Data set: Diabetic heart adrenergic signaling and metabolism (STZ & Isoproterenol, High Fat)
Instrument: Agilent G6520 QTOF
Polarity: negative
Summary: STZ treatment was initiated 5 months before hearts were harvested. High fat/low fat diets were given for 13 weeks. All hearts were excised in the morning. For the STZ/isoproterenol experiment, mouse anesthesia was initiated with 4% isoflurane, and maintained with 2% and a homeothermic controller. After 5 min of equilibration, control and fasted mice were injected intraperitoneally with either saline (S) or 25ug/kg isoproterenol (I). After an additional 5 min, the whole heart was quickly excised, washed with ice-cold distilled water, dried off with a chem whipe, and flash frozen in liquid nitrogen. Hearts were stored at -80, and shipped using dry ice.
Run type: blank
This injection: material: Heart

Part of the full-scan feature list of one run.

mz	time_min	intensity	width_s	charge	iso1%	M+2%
1043.002	18.20	2.7e3	28	1	45	-
512.508	18.20	2.7e3	28	-	-	-
212.019	18.22	2.2e3	9	-	-	-
271.013	18.22	1.7e3	6	-	-	-
685.512	18.22	1.5e3	27	2	84	-
382.948	18.22	1.4e3	21	-	-	-
228.984	18.22	1.4e3	19	-	-	-
677.523	18.24	3.8e3	31	-	-	-
232.035	18.25	2.1e3	11	-	-	-
1085.959	18.25	1.7e3	32	-	-	-
210.009	18.25	1.4e3	16	-	-	-
237.006	18.25	1.4e3	38	-	-	-
114.049	18.27	1.6e3	44	-	-	-
696.501	18.27	1.5e3	28	-	-	-
685.017	18.29	3.5e3	45	-	-	-
681.524	18.29	2.0e3	7	-	-	-
294.083	18.29	1.9e3	9	-	-	-
1065.980	18.29	1.6e3	39	-	-	-
370.976	18.30	1.6e3	24	-	-	-
166.999	18.32	2.5e3	12	-	-	-
410.997	18.32	1.6e3	33	-	-	-
195.033	18.32	1.5e3	50	-	-	-
233.064	18.34	1.7e3	13	-	-	-
647.069	18.34	1.4e3	15	-	-	-
255.000	18.35	2.2e3	14	-	-	-
692.009	18.35	1.5e3	37	-	-	-
268.998	18.37	2.4e3	31	-	-	-
187.076	18.40	3.7e3	7	-	-	-
271.014	18.40	1.8e3	30	-	-	-
516.512	18.40	1.3e3	27	-	-	-
247.028	18.42	2.7e3	7	-	-	-
229.072	18.42	1.4e3	16	-	-	-
269.002	18.47	1.9e3	11	-	-	-
201.083	18.47	1.4e3	15	-	-	-
347.992	18.47	1.4e3	7	-	-	-
241.036	18.50	2.8e3	33	-	-	-
210.997	18.54	1.4e3	16	-	-	-
229.132	18.55	1.4e3	10	-	-	-
495.204	18.57	1.4e3	9	-	-	-
484.939	18.59	2.4e3	42	-	-	-
408.964	18.59	2.2e3	49	-	-	-
241.132	18.59	1.5e3	11	-	-	-
254.997	18.59	1.4e3	15	-	-	-
369.993	18.59	1.4e3	10	-	-	-
135.022	18.60	2.5e3	14	-	-	-
257.164	18.60	1.5e3	14	-	-	-
381.060	18.64	2.5e3	24	-	-	-
113.019	18.65	1.8e3	8	-	-	-
175.030	18.67	3.5e3	18	-	-	-
68.046	18.69	2.2e3	13	-	-	-
472.935	18.70	2.0e3	42	-	-	-
211.086	18.70	1.8e3	10	-	-	-
468.963	18.72	2.4e3	41	-	-	-
325.084	18.72	2.1e3	8	-	-	-
187.066	18.73	1.4e3	7	-	-	-
105.013	18.77	1.5e3	12	-	-	-
204.902	18.83	1.7e3	23	-	-	-
407.263	18.85	1.8e3	146	-	-	-
122.960	18.87	2.2e3	33	-	-	-
433.276	18.88	2.0e3	48	-	-	-
286.900	18.88	1.9e3	10	-	-	-
154.938	18.90	4.0e3	20	-	-	-
138.933	18.90	2.2e3	29	-	-	-
258.910	18.90	1.7e3	8	-	-	-
208.922	18.90	1.5e3	9	-	-	-
175.034	18.95	3.2e3	37	-	-	-
191.097	18.95	2.3e3	9	-	-	-
471.224	18.97	1.6e3	22	-	-	-
423.934	18.98	3.3e3	56	-	-	-
265.099	18.98	1.4e3	9	-	-	-
755.937	19.00	1.7e3	58	-	-	-
421.937	19.03	5.1e3	53	-	-	-
483.937	19.03	2.4e3	29	-	-	-
159.104	19.05	4.2e3	31	-	-	-
203.092	19.05	2.7e3	31	-	-	-
770.911	19.07	3.2e3	45	-	-	-
754.937	19.07	3.0e3	45	-	-	-
199.964	19.08	2.3e3	35	-	-	-
499.908	19.08	1.7e3	24	-	-	-
255.003	19.10	5.1e3	43	-	-	-
423.936	19.10	2.8e3	13	-	-	-
184.943	19.10	2.2e3	47	-	-	-
1094.932	19.10	1.6e3	38	-	-	-
487.910	19.10	1.4e3	63	-	-	-
285.987	19.12	2.2e3	46	-	-	-
321.983	19.12	1.9e3	49	-	-	-
439.907	19.13	2.3e3	55	-	-	-
257.993	19.13	2.3e3	34	-	-	-
187.063	19.13	2.1e3	23	-	-	-
1057.981	19.13	2.0e3	36	-	-	-
183.992	19.13	1.8e3	44	-	-	-
114.048	19.13	1.8e3	37	-	-	-
154.953	19.15	2.8e3	24	-	-	-
764.903	19.15	1.9e3	39	-	-	-
227.983	19.17	5.7e3	44	1	16	-
212.022	19.17	2.9e3	47	-	-	-
210.009	19.17	2.5e3	45	-	-	-
315.035	19.17	1.9e3	15	-	-	-
1115.912	19.17	1.9e3	36	-	-	-
211.015	19.17	1.5e3	41	-	-	-
